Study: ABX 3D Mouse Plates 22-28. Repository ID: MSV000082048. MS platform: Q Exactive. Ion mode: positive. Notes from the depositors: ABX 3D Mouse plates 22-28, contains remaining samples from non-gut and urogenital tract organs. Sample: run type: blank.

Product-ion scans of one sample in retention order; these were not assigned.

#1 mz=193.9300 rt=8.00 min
strong (>30%): 135.044 170.914 188.925 193.930
medium (5-30%): 58.066 107.049
weak (<5%): 84.960

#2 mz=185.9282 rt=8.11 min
strong (>30%): 88.022 164.983
medium (5-30%): 63.092 126.997 164.908

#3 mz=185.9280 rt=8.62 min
strong (>30%): 84.960 185.928
medium (5-30%): 55.935 57.907

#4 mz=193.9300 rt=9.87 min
strong (>30%): 135.044
medium (5-30%): 58.066 107.049 170.914 188.924 193.930

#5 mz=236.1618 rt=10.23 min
strong (>30%): 236.162
medium (5-30%): 90.976 137.987 162.879 190.874 197.969 199.966 208.883 213.012 213.050 213.942 226.894

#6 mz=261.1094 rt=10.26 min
strong (>30%): 261.109
medium (5-30%): 84.960 238.877 256.886
weak (<5%): 57.935 96.904 217.902 228.890

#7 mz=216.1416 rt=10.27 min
strong (>30%): 216.142
medium (5-30%): 92.053 133.927 151.938 176.147
weak (<5%): 62.951 112.007 157.026 193.003

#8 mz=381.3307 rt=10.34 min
strong (>30%): 381.330
medium (5-30%): 129.048 145.043 363.319
weak (<5%): 53.979 60.988 225.073 282.116 319.967

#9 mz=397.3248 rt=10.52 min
strong (>30%): 379.314
medium (5-30%): 380.316 397.325
weak (<5%): 77.947 95.085

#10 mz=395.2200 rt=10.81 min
strong (>30%): 158.995 173.011 174.990 177.006 189.006 313.168 331.178
medium (5-30%): 116.972 116.984 131.000 143.000 145.016 157.016 167.038 170.995 181.052 185.011 187.026 191.020 195.067 199.027 203.020 209.084 213.042 332.182 349.188
weak (<5%): 109.091 138.168 169.053 243.089 329.784 347.948

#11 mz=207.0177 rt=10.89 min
strong (>30%): 115.964
medium (5-30%): 133.975 165.991 184.002
weak (<5%): 116.972

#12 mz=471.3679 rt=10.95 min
strong (>30%): 171.014
medium (5-30%): 56.964 64.046 153.003 169.102 239.113 247.956 264.201 444.533

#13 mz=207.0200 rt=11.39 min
strong (>30%): 115.964
medium (5-30%): 133.975 165.991 184.002
weak (<5%): 116.973 156.991

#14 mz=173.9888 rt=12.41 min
strong (>30%): 118.967 132.081
medium (5-30%): 54.006 138.905 152.887

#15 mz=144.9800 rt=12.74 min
strong (>30%): 121.966
medium (5-30%): 62.929 103.956
weak (<5%): 144.982

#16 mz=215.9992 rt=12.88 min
strong (>30%): 87.977 173.989
medium (5-30%): 115.964 134.071 174.102 190.769 193.003
weak (<5%): 63.028 85.057

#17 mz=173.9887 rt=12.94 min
strong (>30%): 118.968 132.081
medium (5-30%): 87.976 123.080 147.170

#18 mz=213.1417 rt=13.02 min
strong (>30%): 213.142
medium (5-30%): 129.048 145.043 179.100 195.131 197.111
weak (<5%): 118.114 121.957

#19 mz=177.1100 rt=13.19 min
strong (>30%): 177.113
medium (5-30%): 136.088 136.098 149.132 167.077

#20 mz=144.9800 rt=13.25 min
strong (>30%): 121.966
medium (5-30%): 62.929 103.956

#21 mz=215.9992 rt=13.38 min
strong (>30%): 87.977 173.989
medium (5-30%): 115.964
weak (<5%): 155.154 159.990

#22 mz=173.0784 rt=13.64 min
strong (>30%): 173.079
weak (<5%): 87.977 118.968 132.081 150.975

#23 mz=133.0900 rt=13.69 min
strong (>30%): 64.928 123.964
medium (5-30%): 62.929 89.002 89.060 98.007 105.954

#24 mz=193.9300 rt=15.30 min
strong (>30%): 58.066 135.044 170.914 188.925 193.930
weak (<5%): 107.049

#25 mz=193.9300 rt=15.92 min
strong (>30%): 58.066 135.044 170.914 188.925 193.930
weak (<5%): 84.960 107.049 184.931
